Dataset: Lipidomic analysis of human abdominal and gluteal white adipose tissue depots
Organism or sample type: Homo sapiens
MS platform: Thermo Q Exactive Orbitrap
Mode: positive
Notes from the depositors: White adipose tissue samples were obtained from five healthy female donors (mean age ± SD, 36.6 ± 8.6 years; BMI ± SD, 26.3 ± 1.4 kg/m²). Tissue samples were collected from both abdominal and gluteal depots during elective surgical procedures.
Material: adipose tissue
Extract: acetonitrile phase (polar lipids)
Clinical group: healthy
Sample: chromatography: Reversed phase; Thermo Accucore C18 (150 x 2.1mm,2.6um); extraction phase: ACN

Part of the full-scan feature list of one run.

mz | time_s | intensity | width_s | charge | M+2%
508.473 | 511 | 1.7e5 | 11 | - | -
859.517 | 511 | 1.1e5 | 11 | - | -
821.512 | 511 | 9.8e4 | 19 | - | -
374.064 | 511 | 6.9e4 | 200 | - | -
876.802 | 511 | 6.1e4 | 142 | - | -
271.190 | 511 | 5.7e4 | 155 | - | -
408.920 | 511 | 5.6e4 | 24 | - | -
557.415 | 511 | 5.6e4 | 13 | - | -
865.769 | 511 | 5.4e4 | 32 | - | -
978.834 | 514 | 4.6e5 | 8 | 1 | -
971.732 | 514 | 4.3e5 | 8 | - | -
999.766 | 514 | 2.7e5 | 8 | - | -
564.430 | 514 | 2.5e5 | 16 | - | -
445.368 | 514 | 1.6e5 | 27 | - | -
742.538 | 514 | 1.5e5 | 27 | 1 | -
585.360 | 514 | 1.2e5 | 11 | - | -
836.544 | 514 | 9.3e4 | 27 | - | -
575.504 | 514 | 6.9e4 | 19 | - | -
280.236 | 514 | 6.0e4 | 78 | - | -
904.589 | 517 | 2.8e5 | 13 | - | -
546.489 | 517 | 1.9e5 | 51 | - | -
856.586 | 517 | 9.6e4 | 27 | 1 | -
304.155 | 517 | 7.6e4 | 272 | - | -
475.310 | 517 | 5.5e4 | 32 | - | -
497.425 | 517 | 5.3e4 | 22 | - | -
615.488 | 519 | 5.1e4 | 43 | - | -
828.552 | 522 | 3.0e5 | 24 | 1 | -
953.742 | 522 | 1.3e5 | 11 | - | -
820.511 | 522 | 1.2e5 | 32 | - | -
948.786 | 522 | 1.2e5 | 11 | - | -
788.564 | 522 | 1.1e5 | 14 | - | -
730.485 | 522 | 7.2e4 | 16 | - | -
370.296 | 522 | 6.8e4 | 190 | - | -
325.237 | 522 | 6.1e4 | 30 | - | -
307.190 | 522 | 5.8e4 | 30 | - | -
339.290 | 525 | 4.4e5 | 19 | 1 | -
775.550 | 525 | 2.7e5 | 16 | 1 | -
808.514 | 525 | 2.6e5 | 30 | 1 | -
494.567 | 525 | 2.2e5 | 22 | 1 | -
846.524 | 525 | 1.3e5 | 22 | 1 | -
874.557 | 525 | 9.9e4 | 16 | - | -
629.556 | 525 | 7.3e4 | 227 | - | -
265.217 | 525 | 6.2e4 | 181 | - | -
269.175 | 525 | 6.0e4 | 22 | - | -
306.243 | 525 | 6.0e4 | 203 | - | -
890.576 | 528 | 3.8e5 | 11 | - | -
810.529 | 528 | 3.8e5 | 14 | 1 | -
738.508 | 528 | 2.8e5 | 11 | - | -
830.494 | 528 | 1.4e5 | 16 | - | -
530.441 | 528 | 7.7e4 | 30 | - | -
692.836 | 528 | 7.4e4 | 59 | - | -
261.112 | 528 | 7.4e4 | 219 | - | -
507.138 | 528 | 6.2e4 | 35 | - | -
397.379 | 530 | 3.1e5 | 8 | - | -
727.577 | 530 | 1.8e5 | 22 | - | -
698.500 | 530 | 1.2e5 | 14 | - | -
409.272 | 530 | 5.5e4 | 22 | - | -
742.563 | 533 | 3.7e5 | 11 | - | -
409.311 | 533 | 2.0e5 | 11 | - | -
402.358 | 533 | 5.0e4 | 30 | - | -
481.474 | 536 | 1.0e5 | 24 | - | -
383.331 | 536 | 1.0e5 | 38 | - | -
421.336 | 536 | 6.8e4 | 126 | - | -
453.399 | 536 | 5.2e4 | 14 | - | -
802.537 | 539 | 4.5e5 | 14 | 1 | -
425.216 | 539 | 1.6e5 | 294 | - | -
299.111 | 539 | 1.5e5 | 377 | - | -
312.254 | 539 | 9.0e4 | 368 | - | -
283.227 | 539 | 6.3e4 | 30 | - | -
356.389 | 539 | 5.1e4 | 22 | - | -
446.348 | 539 | 4.7e4 | 22 | - | -
812.545 | 541 | 3.8e5 | 27 | - | -
714.507 | 541 | 2.7e5 | 16 | 1 | -
738.544 | 541 | 2.0e5 | 24 | 1 | -
336.129 | 541 | 9.4e4 | 206 | - | -
702.865 | 541 | 8.5e4 | 208 | - | -
257.137 | 541 | 6.9e4 | 123 | - | -
315.253 | 541 | 6.6e4 | 49 | - | -
273.185 | 541 | 6.1e4 | 187 | - | -
513.420 | 541 | 6.0e4 | 27 | - | -
704.010 | 541 | 5.8e4 | 27 | - | -
371.102 | 541 | 5.4e4 | 19 | - | -
438.348 | 544 | 3.1e5 | 16 | - | -
317.115 | 544 | 6.7e4 | 192 | - | -
872.539 | 544 | 6.4e4 | 21 | - | -
261.093 | 544 | 6.1e4 | 118 | - | -
352.898 | 547 | 2.2e5 | 280 | - | -
688.527 | 547 | 2.2e5 | 32 | - | -
302.145 | 547 | 1.2e5 | 232 | - | -
782.493 | 547 | 8.1e4 | 21 | - | -
385.154 | 547 | 6.2e4 | 48 | - | -
256.962 | 547 | 5.8e4 | 30 | - | -
378.901 | 547 | 5.6e4 | 38 | - | -
546.832 | 547 | 5.4e4 | 33 | - | -
795.573 | 549 | 2.3e5 | 30 | - | -
774.527 | 549 | 2.1e5 | 11 | 1 | -
790.538 | 549 | 1.4e5 | 19 | - | -
721.586 | 549 | 1.0e5 | 11 | - | -
259.133 | 549 | 8.9e4 | 221 | - | -
549.919 | 549 | 8.2e4 | 40 | - | -
